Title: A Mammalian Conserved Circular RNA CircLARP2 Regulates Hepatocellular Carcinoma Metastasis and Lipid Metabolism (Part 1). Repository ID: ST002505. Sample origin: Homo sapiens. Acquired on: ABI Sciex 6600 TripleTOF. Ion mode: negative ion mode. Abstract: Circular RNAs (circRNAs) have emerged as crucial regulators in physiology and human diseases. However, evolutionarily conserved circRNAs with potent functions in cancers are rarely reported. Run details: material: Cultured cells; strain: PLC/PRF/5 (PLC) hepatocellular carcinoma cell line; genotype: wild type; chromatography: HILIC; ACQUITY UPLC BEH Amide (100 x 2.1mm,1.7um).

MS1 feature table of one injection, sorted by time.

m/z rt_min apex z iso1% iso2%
359.123 4.21 5.9e3 1 28 -
146.044 4.21 4.7e3 - - -
470.104 4.21 4.3e3 1 33 -
283.163 4.21 4.0e3 - - -
796.100 4.21 4.0e3 1 63 -
531.076 4.21 3.6e3 - - -
823.000 4.21 3.2e3 - - -
298.199 4.21 3.2e3 - - -
629.056 4.21 3.1e3 - - -
374.129 4.21 3.1e3 - - -
568.087 4.21 2.8e3 - - -
769.195 4.21 2.7e3 1 37 -
579.142 4.21 2.3e3 - - -
737.128 4.21 2.1e3 - - -
849.902 4.21 1.8e3 - - -
704.021 4.21 1.4e3 - - -
408.910 4.21 1.4e3 - - -
496.088 4.22 8.1e3 - - -
594.064 4.22 7.8e3 - - -
129.687 4.22 6.7e3 - - -
212.089 4.22 6.5e3 - - -
725.030 4.22 5.5e3 1 32 -
637.236 4.22 5.1e3 - - -
735.209 4.22 4.1e3 1 40 -
666.057 4.22 3.4e3 - - -
341.006 4.22 3.3e3 - - -
653.959 4.22 3.3e3 - - -
398.116 4.22 3.1e3 - - -
88.042 4.22 3.0e3 - - -
399.117 4.22 3.0e3 - - -
671.222 4.22 2.9e3 - - -
931.169 4.22 2.9e3 - - -
894.078 4.22 2.7e3 - - -
639.160 4.22 2.6e3 - - -
992.054 4.22 2.1e3 - - -
541.184 4.22 2.1e3 - - -
920.984 4.22 2.0e3 1 41 51
497.009 4.22 2.0e3 - - -
828.956 4.22 1.8e3 - - -
862.024 4.22 1.6e3 - - -
835.108 4.22 1.4e3 - - -
766.031 4.22 1.4e3 - - -
864.093 4.22 1.3e3 - - -
1018.959 4.22 1.3e3 - - -
577.098 4.22 1.3e3 - - -
479.115 4.22 1.2e3 - - -
791.878 4.22 1.2e3 - - -
555.078 4.22 1.1e3 - - -
860.100 4.23 8.1e3 1 33 46
958.075 4.23 4.3e3 1 38 -
288.048 4.23 3.3e3 - - -
695.041 4.23 2.9e3 - - -
534.966 4.23 2.8e3 - - -
1058.053 4.23 2.4e3 - - -
577.961 4.23 2.1e3 - - -
851.918 4.23 2.0e3 - - -
764.041 4.23 1.9e3 - - -
825.012 4.23 1.8e3 - - -
926.930 4.23 1.6e3 - - -
569.024 4.23 1.6e3 - - -
653.049 4.23 1.1e3 - - -
887.002 4.25 8.7e3 1 37 55
958.064 4.25 3.9e3 1 41 -
986.982 4.25 3.1e3 - - -
557.979 4.25 2.8e3 - - -
227.353 4.25 2.7e3 - - -
1082.960 4.25 2.4e3 - - -
1084.955 4.25 2.3e3 - - -
759.891 4.25 2.2e3 - - -
298.205 4.25 2.1e3 - - -
497.944 4.25 2.0e3 - - -
793.012 4.25 2.0e3 - - -
824.009 4.25 1.9e3 - - -
890.994 4.25 1.9e3 - - -
329.037 4.25 1.7e3 - - -
753.938 4.25 1.7e3 - - -
479.979 4.25 1.7e3 - - -
1051.808 4.25 1.6e3 - - -
1024.910 4.25 1.4e3 - - -
1149.784 4.25 1.2e3 - - -
506.015 4.25 1.1e3 - - -
984.975 4.26 4.0e3 - - -
721.941 4.26 3.9e3 1 38 -
525.991 4.26 3.8e3 - - -
231.063 4.26 3.5e3 - - -
757.885 4.26 3.2e3 - - -
819.919 4.26 3.2e3 - - -
428.015 4.26 2.8e3 - - -
659.905 4.26 2.4e3 - - -
953.833 4.26 2.0e3 - - -
955.832 4.26 1.8e3 - - -
484.001 4.26 1.5e3 - - -
661.895 4.26 1.0e3 - - -
142.976 4.26 1.0e3 - - -
132.944 4.27 6.2e3 - - -
1011.878 4.27 5.3e3 1 35 79
399.969 4.27 3.7e3 - - -
623.975 4.27 2.9e3 - - -
401.966 4.27 2.6e3 - - -
693.904 4.27 2.4e3 - - -
1015.876 4.27 2.0e3 1 30 -
499.945 4.27 1.9e3 - - -
595.926 4.27 1.6e3 - - -
238.992 4.27 1.6e3 - - -
695.900 4.27 1.4e3 - - -
790.939 4.27 1.4e3 - - -
597.919 4.27 1.3e3 - - -
594.990 4.27 1.2e3 - - -
891.859 4.27 1.2e3 - - -
328.901 4.28 7.9e3 - - -
453.920 4.28 7.8e3 - - -
330.895 4.28 5.6e3 - - -
426.878 4.28 5.0e3 - - -
1109.860 4.28 4.1e3 1 54 78
917.897 4.28 3.5e3 1 29 24
751.928 4.28 3.4e3 - - -
428.872 4.28 3.2e3 - - -
820.786 4.28 2.5e3 - - -
624.830 4.28 2.4e3 - - -
849.919 4.28 1.6e3 - - -
947.882 4.28 1.5e3 - - -
918.763 4.28 1.4e3 - - -
382.958 4.28 1.2e3 - - -
1014.869 4.28 1.2e3 - - -
454.920 4.29 8.2e3 - - -
650.871 4.29 8.0e3 1 19 25
552.890 4.29 5.7e3 1 21 -
622.830 4.29 2.6e3 - - -
399.032 4.29 1.7e3 - - -
532.920 4.29 1.5e3 - - -
556.985 4.29 1.4e3 - - -
748.846 4.30 6.5e3 1 32 23
686.805 4.30 5.8e3 1 24 57
944.795 4.30 4.3e3 1 28 30
408.914 4.30 3.6e3 - - -
1042.775 4.30 3.5e3 - - -
1080.716 4.30 2.0e3 1 31 -
455.913 4.30 1.4e3 - - -
1014.751 4.30 1.3e3 - - -
508.890 4.30 1.3e3 - - -
438.985 4.30 1.0e3 - - -
650.876 4.31 8.7e3 - - -
1136.765 4.31 6.1e3 1 37 89
156.505 4.31 5.9e3 - - -
846.827 4.31 5.3e3 1 22 25
588.835 4.31 4.8e3 - - -
720.810 4.31 3.1e3 - - -
980.743 4.31 3.0e3 1 49 76
351.835 4.31 2.2e3 - - -
1078.721 4.31 1.9e3 - - -
1139.771 4.31 1.7e3 - - -
630.894 4.31 1.6e3 - - -
851.924 4.31 1.6e3 - - -
254.170 4.31 1.5e3 - - -
1014.734 4.31 1.2e3 - - -
1142.756 4.31 1.1e3 - - -
510.934 4.31 1.1e3 - - -
1114.704 4.31 9.6e2 - - -
882.768 4.32 5.5e3 1 18 68
784.786 4.32 4.6e3 1 24 -
336.973 4.32 4.2e3 - - -
310.934 4.32 4.0e3 - - -
818.790 4.32 2.5e3 - - -
526.849 4.32 2.3e3 - - -
459.004 4.32 2.0e3 - - -
722.804 4.32 2.0e3 - - -
1176.698 4.32 1.5e3 - - -
338.931 4.32 1.2e3 - - -
860.706 4.32 1.2e3 - - -
332.895 4.32 1.2e3 - - -
787.795 4.32 1.1e3 - - -
590.833 4.33 3.0e3 - - -
230.922 4.33 2.1e3 - - -
604.860 4.33 1.6e3 - - -
1082.700 4.33 1.3e3 - - -
920.754 4.33 1.2e3 - - -
855.857 4.34 1.4e3 - - -
661.904 4.34 1.0e3 - - -
61.018 4.36 4.5e3 - - -
217.003 4.36 4.4e3 - - -
301.061 4.36 2.5e3 - - -
759.875 4.36 1.4e3 - - -
664.141 4.37 7.8e3 - - -
397.113 4.37 6.3e3 1 18 18
148.047 4.37 1.2e3 - - -
382.009 4.37 1.1e3 - - -
240.061 4.37 1.1e3 - - -
204.081 4.37 1.0e3 - - -
212.089 4.38 6.6e3 1 14 -
666.143 4.38 3.1e3 - - -
550.188 4.38 2.4e3 - - -
219.177 4.38 1.4e3 - - -
621.269 4.39 8.2e3 1 29 -
302.142 4.39 6.2e3 - - -
808.292 4.39 5.9e3 - - -
975.339 4.39 5.3e3 - - -
372.131 4.39 4.5e3 1 25 -
671.217 4.39 4.0e3 1 39 -
452.210 4.39 2.6e3 1 37 -
599.270 4.39 2.3e3 - - -
